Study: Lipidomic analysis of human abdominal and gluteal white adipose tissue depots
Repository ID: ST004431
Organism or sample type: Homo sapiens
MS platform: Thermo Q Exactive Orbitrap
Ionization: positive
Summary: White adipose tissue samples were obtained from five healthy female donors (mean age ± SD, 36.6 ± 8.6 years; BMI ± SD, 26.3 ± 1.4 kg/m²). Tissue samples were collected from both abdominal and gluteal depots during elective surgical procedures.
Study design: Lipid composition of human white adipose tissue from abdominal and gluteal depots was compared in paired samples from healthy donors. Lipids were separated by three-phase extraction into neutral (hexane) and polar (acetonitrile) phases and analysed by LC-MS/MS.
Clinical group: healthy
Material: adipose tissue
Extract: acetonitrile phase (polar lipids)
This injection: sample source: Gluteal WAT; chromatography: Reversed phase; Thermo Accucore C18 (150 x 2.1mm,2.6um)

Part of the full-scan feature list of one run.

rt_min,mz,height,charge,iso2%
6.57,742.5012,5.1e4,-,-
6.57,261.0929,4.4e4,-,-
6.62,773.5496,1.7e5,-,-
6.62,572.8478,9.8e4,-,-
6.62,796.5494,7.2e4,-,-
6.62,641.8390,6.7e4,-,-
6.62,476.3083,5.6e4,-,-
6.66,260.1578,5.7e4,-,-
6.66,526.8650,5.1e4,-,-
6.66,356.3892,4.8e4,-,-
6.71,490.4023,2.9e5,-,-
6.71,495.8906,1.6e5,2,-
6.71,798.5657,1.3e5,-,-
6.71,651.8677,8.0e4,-,-
6.75,552.4846,4.0e5,1,-
6.75,447.3840,2.7e5,-,-
6.75,513.4196,5.4e4,-,-
6.75,296.2308,4.8e4,-,-
6.75,326.2330,4.4e4,-,-
6.80,471.2882,1.5e5,-,-
6.80,556.4220,7.0e4,-,-
6.80,341.2693,4.4e4,-,-
6.84,478.3903,4.3e5,-,-
6.84,358.8546,1.2e5,-,-
6.84,275.2781,4.5e4,-,-
6.88,508.4584,4.2e5,1,-
6.88,565.4054,4.0e5,1,-
6.88,654.4954,1.3e5,-,-
6.88,518.9068,6.4e4,-,-
6.88,399.3478,6.2e4,-,-
6.88,507.3680,5.4e4,-,-
6.88,369.2641,5.1e4,-,-
6.88,511.3239,5.0e4,-,-
6.93,453.8621,9.4e4,-,-
6.93,478.8450,7.4e4,-,-
6.93,799.5694,7.4e4,-,-
6.93,546.8327,6.2e4,-,-
6.93,472.2919,5.5e4,-,-
6.93,776.5777,5.3e4,-,-
6.93,465.3198,5.3e4,-,-
6.97,518.4059,2.3e5,-,-
6.97,479.3937,1.4e5,-,-
6.97,328.3216,6.0e4,-,-
6.97,601.4414,5.5e4,-,-
6.97,283.2272,5.1e4,-,-
6.97,628.4984,4.9e4,-,-
6.97,314.2776,4.9e4,-,-
6.97,340.9323,4.7e4,-,-
7.02,300.8959,2.8e5,-,-
7.02,485.3614,2.2e5,-,-
7.02,510.3285,2.2e5,-,-
7.02,502.4113,2.0e5,1,-
7.02,434.3760,1.6e5,-,-
7.02,758.5705,1.0e5,-,-
7.02,426.3950,6.1e4,-,-
7.02,429.2611,5.2e4,-,-
7.02,532.8830,5.2e4,-,-
7.02,360.8512,4.4e4,-,-
7.06,647.5136,5.8e5,1,-
7.06,430.9148,5.8e5,-,-
7.06,327.2535,5.3e5,1,-
7.06,464.4321,3.7e5,1,-
7.06,566.8899,2.2e5,-,-
7.06,505.8645,1.2e5,-,-
7.06,683.3679,8.6e4,-,-
7.06,966.7982,6.3e4,-,-
7.06,427.8474,5.1e4,-,-
7.06,589.8389,5.0e4,-,-
7.06,520.3342,4.7e4,-,-
7.11,362.9269,4.7e5,-,-
7.11,420.8858,2.9e5,-,-
7.11,326.3423,2.5e5,-,-
7.11,488.8735,2.1e5,-,-
7.11,436.8715,1.8e5,-,-
7.11,294.9394,1.6e5,-,-
7.11,971.7534,1.4e5,1,-
7.11,501.3335,1.3e5,-,-
7.11,504.8605,1.2e5,-,-
7.11,530.4426,1.2e5,-,-
7.11,385.8736,1.1e5,-,-
7.11,659.2884,1.1e5,-,-
7.11,365.2782,9.7e4,-,-
7.11,521.8504,8.3e4,-,-
7.11,964.7837,7.9e4,-,-
7.11,464.8957,6.7e4,-,-
7.11,562.8186,6.5e4,-,-
7.11,257.1000,6.4e4,-,-
7.11,445.1215,6.0e4,-,-
7.11,511.8204,5.4e4,-,-
7.11,270.3161,5.2e4,-,-
7.11,580.2296,4.9e4,-,-
7.11,746.5639,4.8e4,-,-
7.15,517.9037,2.3e5,-,-
7.15,437.8760,1.7e5,-,-
7.15,371.1019,1.7e5,-,-
7.15,556.8611,1.5e5,-,-
7.15,445.3684,9.0e4,-,-
7.15,782.5712,7.7e4,-,-
7.15,294.2410,7.0e4,-,-
7.15,412.8540,6.8e4,-,-
